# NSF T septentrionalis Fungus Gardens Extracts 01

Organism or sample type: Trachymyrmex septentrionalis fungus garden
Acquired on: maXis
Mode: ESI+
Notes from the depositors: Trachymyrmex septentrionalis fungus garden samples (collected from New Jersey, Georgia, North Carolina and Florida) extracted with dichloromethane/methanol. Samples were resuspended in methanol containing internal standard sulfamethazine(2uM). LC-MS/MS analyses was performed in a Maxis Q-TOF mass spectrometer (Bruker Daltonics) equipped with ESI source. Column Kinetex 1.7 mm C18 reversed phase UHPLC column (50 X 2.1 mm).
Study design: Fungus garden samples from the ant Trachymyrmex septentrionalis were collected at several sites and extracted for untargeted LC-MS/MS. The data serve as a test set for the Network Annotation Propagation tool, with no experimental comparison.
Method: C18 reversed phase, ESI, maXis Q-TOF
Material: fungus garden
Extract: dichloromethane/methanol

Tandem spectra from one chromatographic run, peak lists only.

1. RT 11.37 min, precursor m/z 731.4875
strong (>30%): 686.4391 687.4427
medium (5-30%): 495.2667 551.3319 552.3312 607.3839 647.4320 648.4224 662.4374 665.3205 688.4550 691.8980 692.4106 721.3790

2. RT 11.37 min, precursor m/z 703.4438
strong (>30%): 685.4324 686.4330
medium (5-30%): 607.3813 687.4380
weak (<5%): 551.3288

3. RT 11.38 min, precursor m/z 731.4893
strong (>30%): 551.3255 686.4388 687.4382 688.4489
medium (5-30%): 495.2618 607.3914 647.4149 648.4213 663.4523 685.4447 691.4092 692.8989 720.3768 728.4646

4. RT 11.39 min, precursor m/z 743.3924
strong (>30%): 685.4325
medium (5-30%): 495.2610 551.3395 607.3968 663.4480 686.4363 687.4361 687.4671 741.5046
weak (<5%): 439.1998 608.3984

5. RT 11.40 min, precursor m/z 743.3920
strong (>30%): 685.4310 686.4325 741.5015
medium (5-30%): 429.3183 475.3740 551.3313 577.3821 603.5429 607.3881 639.6076 663.4760 664.4458 739.8175 741.6240

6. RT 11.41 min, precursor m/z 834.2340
strong (>30%): 299.0618 355.0683 356.0692
medium (5-30%): 221.0809 225.0433 239.0941 281.0513 300.0623 301.0577 341.0139 357.0686 359.0302 415.0351 429.0891

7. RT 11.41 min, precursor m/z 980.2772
strong (>30%): 225.0440 239.0932 299.0607 300.0622 355.0703 356.0648 359.0286 415.0390 429.0920 430.0844 503.1046 505.1114
medium (5-30%): 222.0883 504.1056

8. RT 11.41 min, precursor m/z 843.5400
strong (>30%): 503.2390 565.2435 566.2474
medium (5-30%): 504.2467 521.2555 567.2566 843.5345

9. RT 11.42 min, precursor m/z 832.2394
strong (>30%): 239.0965 299.0617 355.0689 356.0701
medium (5-30%): 221.0850 225.0414 281.0530 285.0095 300.0617 341.0141 357.0679 359.0273 373.0778 415.0352

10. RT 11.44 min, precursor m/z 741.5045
strong (>30%): 741.5008
medium (5-30%): 685.4287
weak (<5%): 203.1223 254.1466 310.2793 317.2686 328.2380 341.2281 369.2719 551.5055 615.3930 705.6030 738.6420 739.8026

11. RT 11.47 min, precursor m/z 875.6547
strong (>30%): 875.6565
medium (5-30%): 217.1085 277.0689 278.2163 575.3951 577.5320 592.2700 593.2714 594.2770 872.5647 873.6432
weak (<5%): 355.0699 437.2613 619.5056

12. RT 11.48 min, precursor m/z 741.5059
strong (>30%): 741.5055
weak (<5%): 187.1562 251.0905 274.2532 339.2865 411.3864 513.3530 517.4992 552.8814 605.3535 614.0009 615.4266 643.0073 679.4631

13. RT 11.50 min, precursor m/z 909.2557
strong (>30%): 225.0389 239.0970 299.0619 355.0688 357.0679 359.0265 429.0861 430.0877
medium (5-30%): 356.0690 360.0283 431.0858 905.5630 906.6370 907.5328

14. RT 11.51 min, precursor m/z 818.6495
strong (>30%): 818.6458
medium (5-30%): 247.0987 392.2875 660.5305 662.5396 706.5286 707.5266 708.5167 814.5132
weak (<5%): 201.0997 576.3615 622.4906 815.0635 815.5114

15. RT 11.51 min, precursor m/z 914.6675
strong (>30%): 912.6567 914.6685
medium (5-30%): 361.0174 407.2316 431.0960 441.2490 464.2323 464.3007 504.2587 557.2092 558.2157 911.5427 911.7482 912.5184

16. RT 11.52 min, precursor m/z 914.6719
strong (>30%): 914.6639
medium (5-30%): 287.1275 291.0832 311.1120 504.2529 557.2172 634.2311 800.5127 854.6385 885.5591 911.7150 911.7712 912.6549 912.7728

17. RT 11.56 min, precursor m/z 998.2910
strong (>30%): 355.0686 356.0667 359.0311 371.1011 429.0905
medium (5-30%): 223.0641 281.0513 299.0608 341.0169 357.0685 360.0257 372.1071 430.0896 445.1198

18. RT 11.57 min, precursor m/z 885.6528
strong (>30%): 609.2713 885.6553
medium (5-30%): 175.0394 363.1048 516.3325 547.2288 591.2590 592.2732 593.2720 594.2619 607.2412 610.2669 826.6863 882.7250

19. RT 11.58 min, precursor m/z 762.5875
strong (>30%): 706.6285 762.5857
medium (5-30%): 336.2157 494.3505 604.4581 606.4736 607.4811 625.5196 650.4614 707.6354
weak (<5%): 338.2450 382.2240 492.3244 520.3224

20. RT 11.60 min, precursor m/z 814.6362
strong (>30%): 223.0972 249.0778 267.0851 268.0921 277.0729 285.0990 295.0817 296.0897 311.0757 313.0937 314.0903 369.1502 662.5239 706.5171

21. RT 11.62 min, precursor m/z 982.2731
strong (>30%): 239.0933 299.0620 355.0670 356.0758 359.0294 415.0451 429.0876
medium (5-30%): 221.0835 225.0386 281.0475 357.0675 416.0395 430.0845 923.7665

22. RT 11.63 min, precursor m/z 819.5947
strong (>30%): 819.5925
medium (5-30%): 337.2298 392.2937 402.1617 504.3996 661.5055 662.5237 706.5294 706.6297 707.5144 817.5788
weak (<5%): 277.0618 296.0737 815.8324

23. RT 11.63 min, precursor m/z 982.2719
strong (>30%): 221.0855 225.0423 239.0906 281.0519 295.1033 299.0613 355.0678 356.0669 359.0281 415.0399 429.0866 503.1069 923.7586 924.7719

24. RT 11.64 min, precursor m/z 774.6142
strong (>30%): 706.6321 707.6408 772.6158
medium (5-30%): 249.1425 265.0858 405.2753 526.1927 633.7755 707.9377 708.6398 768.7164 771.5978 772.5313 774.6178

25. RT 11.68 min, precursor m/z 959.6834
strong (>30%): 897.7443 901.7253 902.7228 903.7316
medium (5-30%): 280.2596 400.2167 414.2834 428.2597 476.1980 607.3335 898.7464 955.7695 956.7043 957.7701

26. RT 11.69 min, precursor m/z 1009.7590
strong (>30%): 406.1815
medium (5-30%): 271.1695 337.1253 344.1797 360.1866 386.1585 388.1805 391.2792 404.1653 407.1761 412.2658 522.3080 571.4584 1005.6711

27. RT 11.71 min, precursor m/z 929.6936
strong (>30%): 926.6714 929.6860
medium (5-30%): 367.1044 409.3643 565.3656 619.4602 651.2863 653.2953 869.6657 871.6434 925.7822 926.7706 927.6605
weak (<5%): 645.2515

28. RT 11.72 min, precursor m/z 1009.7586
strong (>30%): 388.1770 406.1876 424.1949 459.2522
medium (5-30%): 342.1608 376.1318 407.1922 446.2297 448.2027 462.9581 623.0310 668.9437 897.7613 931.1304

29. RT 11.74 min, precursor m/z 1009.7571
strong (>30%): 406.1845 1009.7531
medium (5-30%): 312.2530 355.1358 368.1636 370.1782 425.1996 461.2306 463.2290 581.2721 595.1190 600.2545 967.7407 1006.7029

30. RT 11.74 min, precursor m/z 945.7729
strong (>30%): 945.7692
medium (5-30%): 493.3893 554.2227 600.3934 705.4899 788.6039 820.5878 889.7278 904.6780 925.5409 942.7216 942.8257 943.7250 943.7961

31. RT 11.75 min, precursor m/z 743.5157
strong (>30%): 291.2372 741.4973
medium (5-30%): 259.2447 331.3117 365.2625 367.3340 369.2564 428.2945 438.3995 575.4209 677.6403 680.0858 700.9905 740.4309

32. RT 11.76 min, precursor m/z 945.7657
strong (>30%): 945.7717
medium (5-30%): 233.1884 365.0768 367.0999 423.1423 503.3403 538.2236 632.2727 651.2343 766.5092 802.6072 840.5034 877.0151 941.7114

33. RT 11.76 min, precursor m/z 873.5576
strong (>30%): 593.2737 871.5754 873.5502
medium (5-30%): 217.1146 309.2728 311.3111 501.3149 592.2890 594.2705 623.5082 843.6061 870.6255 870.7780 871.7224

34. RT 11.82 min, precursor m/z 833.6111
strong (>30%): 833.6080
medium (5-30%): 267.0846 285.0972 773.5978 831.5921 831.6527
weak (<5%): 220.0628 398.2265 635.4268 661.4785 721.4872 774.5884 797.6724 829.6470

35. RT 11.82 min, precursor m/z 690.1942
strong (>30%): 207.0309 239.0962 240.0933 301.0585 342.0154 343.0119 356.0716 357.0634 358.0678 359.0237 360.0232 361.0258 362.0264 431.0922

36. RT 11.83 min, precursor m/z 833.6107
strong (>30%): 285.0966 833.6084
medium (5-30%): 267.0873 773.5828 831.5966
weak (<5%): 239.0929 286.0988 661.4860 705.5015 721.4944 773.6337 774.5939 829.7078 830.8044

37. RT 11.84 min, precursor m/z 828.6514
strong (>30%): 267.0832 285.0956
medium (5-30%): 199.0918 203.0687 221.0809 239.0875 249.0785 265.0689 268.0897 271.1415 307.0833 705.5117 826.5674 826.6074

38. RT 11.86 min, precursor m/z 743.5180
strong (>30%): 743.5168
medium (5-30%): 328.2876 335.2174 347.2212 441.2635 526.8253 628.4595 708.6304 725.7286 739.6615 740.7020 740.7989 741.4826 741.5437

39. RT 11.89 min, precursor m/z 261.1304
strong (>30%): 261.1300
medium (5-30%): 203.1250
weak (<5%): 210.8818

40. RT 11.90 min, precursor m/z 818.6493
strong (>30%): 818.6477
medium (5-30%): 706.5248 707.5342
weak (<5%): 334.1269 390.2649 418.2634 464.2690 530.3796 550.4036 594.3967 662.5355 663.5395 708.5237 750.6482

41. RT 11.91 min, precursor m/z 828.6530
strong (>30%): 265.0736 267.0849 285.0950
medium (5-30%): 189.1201 219.0634 237.1875 266.0733 291.1493 325.0879 379.2112 629.6224 719.4670 757.5970 771.5960

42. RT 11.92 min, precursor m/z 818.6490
strong (>30%): 818.6480
medium (5-30%): 706.5223 707.5355
weak (<5%): 306.1452 334.1279 364.1129 392.2782 530.3978 531.3859 548.4001 662.5529 663.5443 750.6749 757.9950

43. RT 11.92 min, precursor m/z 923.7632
strong (>30%): 362.1574 922.0099 923.7629
medium (5-30%): 321.2393 334.1616 360.1407 363.1624 380.1689 540.2585 641.5105 682.2621 683.2806 684.2766 908.5609

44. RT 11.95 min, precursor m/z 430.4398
strong (>30%): 430.4403
medium (5-30%): 175.1174 235.2116 321.2836 367.1863

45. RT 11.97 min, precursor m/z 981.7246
strong (>30%): 923.7636 924.7647 979.7558
medium (5-30%): 209.0772 225.0393 356.0591 429.0980 429.2596 439.1879 526.3512 741.6029 825.7913 925.7766 979.8141

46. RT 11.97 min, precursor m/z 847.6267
strong (>30%): 808.0005 845.6056 845.6826 847.6291
medium (5-30%): 177.1102 239.1875 351.2204 667.1199 676.0005 705.5043 776.6784 800.4615 843.6484 844.6740

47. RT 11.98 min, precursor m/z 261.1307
strong (>30%): 261.1301
medium (5-30%): 186.0448 245.1140 246.8983

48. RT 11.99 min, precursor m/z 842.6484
strong (>30%): 840.6343 842.6406
medium (5-30%): 235.0965 241.0957 319.1349 410.1784 433.2922 477.3071 504.2909 563.5383 723.6226 730.5210 767.5400 839.6179

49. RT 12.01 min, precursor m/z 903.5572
strong (>30%): 591.2633 606.2811 899.7600 901.5494 903.5567
medium (5-30%): 275.1072 520.2410 607.2933 619.5164 629.2319 661.3024 833.6144 872.5530 883.5415

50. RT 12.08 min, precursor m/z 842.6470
strong (>30%): 842.6471
medium (5-30%): 840.6302
weak (<5%): 247.1500 281.1013 353.2671 369.2276 583.2537 617.4963 618.5089 730.5187 731.5315 739.4290 839.4954 840.4843

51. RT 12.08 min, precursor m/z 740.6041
strong (>30%): 239.0538 603.5321
medium (5-30%): 219.2127 221.0454 235.1678 240.0633 257.0665 419.2090 551.4971 577.5217 599.5081 601.5251 633.4457 737.6154

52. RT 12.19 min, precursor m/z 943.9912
strong (>30%): 682.6332 944.0025
medium (5-30%): 210.8848 372.9773 498.6046 501.6096 604.7673 641.0804 664.6357 682.1066 683.6320 783.4695 879.3246 902.9355

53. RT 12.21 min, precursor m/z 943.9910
strong (>30%): 682.6330 943.9961
medium (5-30%): 221.1489 251.1852 282.2831 312.1010 358.8827 410.9097 471.8101 597.1724 683.6516 700.7706 791.1656 921.9942

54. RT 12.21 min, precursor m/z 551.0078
strong (>30%): 168.9431 207.0234 274.9760 299.2590 336.9720 376.4514 385.4580 385.9614 411.9333 423.4596 441.5149 454.9240 454.9642 509.9767

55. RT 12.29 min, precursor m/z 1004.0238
strong (>30%): 230.8843 922.0137 943.9893 945.0109
medium (5-30%): 214.9149 289.0336 453.4521 507.1247 573.1696 736.5040 752.7490 804.5044 807.5367 885.9207

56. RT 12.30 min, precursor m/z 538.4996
strong (>30%): 197.0809 208.9874 244.8177 250.9426 265.0489 282.8792 302.8245 365.9951 411.2341 441.4703 454.7420 477.3670 485.1577 500.7166

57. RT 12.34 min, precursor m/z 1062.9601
strong (>30%): 977.9390 1021.9404 1039.9492
medium (5-30%): 214.9117 230.8912 317.8035 509.6601 853.4517 923.2362 995.9592 996.9429 1022.9606 1037.9713 1040.9448

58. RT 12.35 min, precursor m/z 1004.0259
strong (>30%): 943.9884
medium (5-30%): 214.9147 230.8947 248.8983 447.3287 456.9237 464.8181 519.5037 600.6870 783.0232 850.4805 945.0013 945.0577 1001.9307

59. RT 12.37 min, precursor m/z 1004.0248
strong (>30%): 943.9968 944.9869
medium (5-30%): 233.9372 402.0583 510.5076 638.9636 680.5645 816.2565 852.0167 899.8942 922.0028 943.6794 1001.9282 1001.9725

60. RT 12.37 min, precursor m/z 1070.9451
strong (>30%): 1011.9055 1029.9150
medium (5-30%): 795.9126 896.1089 922.0059 923.0125 943.9816 1012.1437 1013.9083 1030.0204 1030.9133 1031.9214 1047.9242 1049.9137

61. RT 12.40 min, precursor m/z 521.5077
strong (>30%): 294.1537 302.9494 323.7262 348.1905 392.4796 395.4830 424.4875 424.9763 432.4793 441.4968 442.4886 451.4879 457.8667 507.4963

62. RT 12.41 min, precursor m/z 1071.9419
strong (>30%): 922.0004 1011.9117 1012.8966 1029.9189
medium (5-30%): 230.8894 410.2998 487.8425 923.0342 1014.8770 1030.9150 1031.9138 1047.9055 1047.9421 1049.9270

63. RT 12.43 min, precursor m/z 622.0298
strong (>30%): 622.0273
medium (5-30%): 224.9572 245.0070 286.9192 355.0923 369.9683 376.7263 411.9801 428.6975 443.7495 527.8621 557.1382 558.0098 578.9022

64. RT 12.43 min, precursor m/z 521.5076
strong (>30%): 339.9761 342.3828 386.4760 386.9978 395.4841 399.2291 404.4814 422.6940 424.4821 425.4850 433.5006 451.4869 470.9958 489.4824

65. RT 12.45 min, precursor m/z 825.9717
strong (>30%): 825.9701
medium (5-30%): 338.8773 422.7787 451.7246 479.7400 511.8344 568.8317 596.6544 598.7858 632.6664 643.0045 662.4353 664.4974 790.9567

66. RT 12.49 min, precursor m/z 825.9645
strong (>30%): 822.0068 825.9672
medium (5-30%): 306.0162 366.9211 402.8659 471.1965 512.8212 545.9450 596.6624 615.1948 621.1794 657.1603 663.7131 687.1351

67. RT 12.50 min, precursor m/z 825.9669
strong (>30%): 825.9647
medium (5-30%): 294.3574 488.7083 521.6727 547.8445 576.2230 583.3733 614.6733 632.4742 652.1224 660.7538 662.2617 696.7685 822.0164

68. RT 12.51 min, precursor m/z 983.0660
strong (>30%): 922.0084
medium (5-30%): 249.1475 346.9707 410.2785 428.8677 434.8895 444.1318 498.4842 503.1075 655.7055 676.7406 842.3255 923.0049 943.9751

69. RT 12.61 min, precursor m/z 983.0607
strong (>30%): 922.0098
medium (5-30%): 238.9171 357.0660 382.4384 690.6260 736.5555 795.2468 910.5917 923.0284 943.9789 944.0276 945.0042 950.4551 969.4681

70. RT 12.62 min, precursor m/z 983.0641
strong (>30%): 922.0104 943.9824
medium (5-30%): 313.1138 355.0693 424.4838 429.0791 454.8717 536.8015 666.5838 697.2950 769.6026 810.2298 923.0153 923.0637

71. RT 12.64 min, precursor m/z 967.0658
strong (>30%): 922.0067
medium (5-30%): 498.4900 550.0441 552.8911 592.8630 642.9306 711.8749 765.4911 790.0533 852.0186 923.0291 923.1915 948.9564 958.9506

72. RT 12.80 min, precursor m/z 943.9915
strong (>30%): 943.9879
medium (5-30%): 367.8930 438.8262 480.9800 548.8237 575.6260 581.3826 663.2186 712.1346 722.8727 751.6619 901.9966 922.0187
weak (<5%): 330.8749

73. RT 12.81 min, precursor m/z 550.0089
strong (>30%): 251.8767 298.9381 395.4807 395.8852 433.4831 434.9798 442.9850 451.4851 452.9881 464.7636 464.8929 480.4752 533.1664 537.0093

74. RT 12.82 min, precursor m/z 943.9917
strong (>30%): 943.9939
medium (5-30%): 377.9714
weak (<5%): 332.9187 423.3902 424.4729 424.9662 481.0138 498.4973 507.5080 657.9700 719.2996 765.6872 902.0121 922.0183

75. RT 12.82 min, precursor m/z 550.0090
strong (>30%): 178.8980 309.9340 317.8691 328.0145 340.0295 354.8744 384.1085 397.9910 398.7266 424.4544 433.4812 463.3425 498.4909 545.9472

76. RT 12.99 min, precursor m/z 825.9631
strong (>30%): 825.9611
medium (5-30%): 256.9877 307.9586 390.8841 566.3837 622.7682 626.6866 626.8995 638.8449 653.3076 673.7506 682.6771 821.9948 824.0203

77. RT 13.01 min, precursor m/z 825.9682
strong (>30%): 825.9653
medium (5-30%): 330.9608 428.7691 499.7755 513.9693 563.6827 568.5394 582.9284 678.7737 690.0010 728.7849 743.9811 760.7629 822.0059

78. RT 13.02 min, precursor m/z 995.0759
strong (>30%): 922.0048
medium (5-30%): 435.2381 465.8914 473.4950 481.4749 657.2112 662.6944 672.9224 723.1339 827.6805 901.9806 905.9449 922.1142 923.0011

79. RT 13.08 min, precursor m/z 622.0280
strong (>30%): 622.0332
medium (5-30%): 288.9351 322.2210 331.2124 351.9499 354.8734 415.8926 437.0360 439.9021 442.8776 457.2121 475.9853 539.9969 559.8026

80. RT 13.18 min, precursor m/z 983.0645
strong (>30%): 922.0144
medium (5-30%): 268.0556 458.0169 463.9960 526.5085 616.8148 621.7368 672.9096 692.6771 693.8242 787.4802 822.6243 923.0048 944.0141

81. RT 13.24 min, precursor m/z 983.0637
strong (>30%): 922.0131 923.0192
medium (5-30%): 348.9524 644.8228 657.1396 671.7664 724.3034 739.0477 875.5104 922.2115 940.9832 943.9951 944.9995 945.0432

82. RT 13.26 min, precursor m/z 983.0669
strong (>30%): 922.0082
medium (5-30%): 470.7907 481.8789 619.0051 648.7451 652.8238 689.7289 711.7126 749.8829 793.8154 863.9862 870.6138 943.9976 947.0564

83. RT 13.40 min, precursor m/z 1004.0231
strong (>30%): 943.9907 944.9943
medium (5-30%): 368.4349 388.9679 582.7921 650.8043 788.6917 797.4956 922.0035 945.9802
weak (<5%): 648.5068 675.8098 704.7261

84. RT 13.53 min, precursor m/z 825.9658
strong (>30%): 825.9627
medium (5-30%): 276.8827 322.7651 372.7043 420.9299 477.9629 521.7280 583.1104 632.9438 691.0053 767.0023
weak (<5%): 478.9402 632.4122 679.1066

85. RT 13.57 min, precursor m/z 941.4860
strong (>30%): 424.4755 480.9881 484.8623 498.4928 507.5060 566.6879 626.7994 635.8302 723.3101 733.9309 748.7521 770.8431 902.0007 922.0103

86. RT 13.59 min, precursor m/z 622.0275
strong (>30%): 622.0283
medium (5-30%): 304.9183 337.1907 357.9214 362.9040 415.9651 431.8658 446.9051 455.9997 457.9892 502.8899 540.0068 543.8208 565.1513

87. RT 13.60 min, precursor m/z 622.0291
strong (>30%): 622.0279
medium (5-30%): 289.9451 292.9223 354.9388 432.8356 443.8967 473.8765 481.7470 481.8169 491.0987 523.8766 540.0169 541.0112 552.0060

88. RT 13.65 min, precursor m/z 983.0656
strong (>30%): 922.0106
medium (5-30%): 415.0333 444.4665 601.7337 626.6496 637.9196 848.3305 867.1152 921.8621 922.0853 943.9910 944.0504 944.9825 945.0270

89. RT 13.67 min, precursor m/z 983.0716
strong (>30%): 922.0071 923.0296
medium (5-30%): 354.9821 428.5040 442.0770 564.8259 597.7826 617.9619 638.7487 674.6399 813.2839 827.9868 882.0044 943.9956

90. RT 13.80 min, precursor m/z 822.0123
strong (>30%): 283.0185 308.9577 547.8488 562.9738 577.8492 617.5128 693.9938 822.0029
medium (5-30%): 374.8318 400.9048 536.9694 550.4096 607.8867 673.0602

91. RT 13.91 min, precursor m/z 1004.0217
strong (>30%): 943.9908 944.9903
medium (5-30%): 377.8916 416.4943 452.9712 507.4898 552.4911 572.0174 604.7364 738.8259 817.7254 882.6522 944.2134
weak (<5%): 700.4242
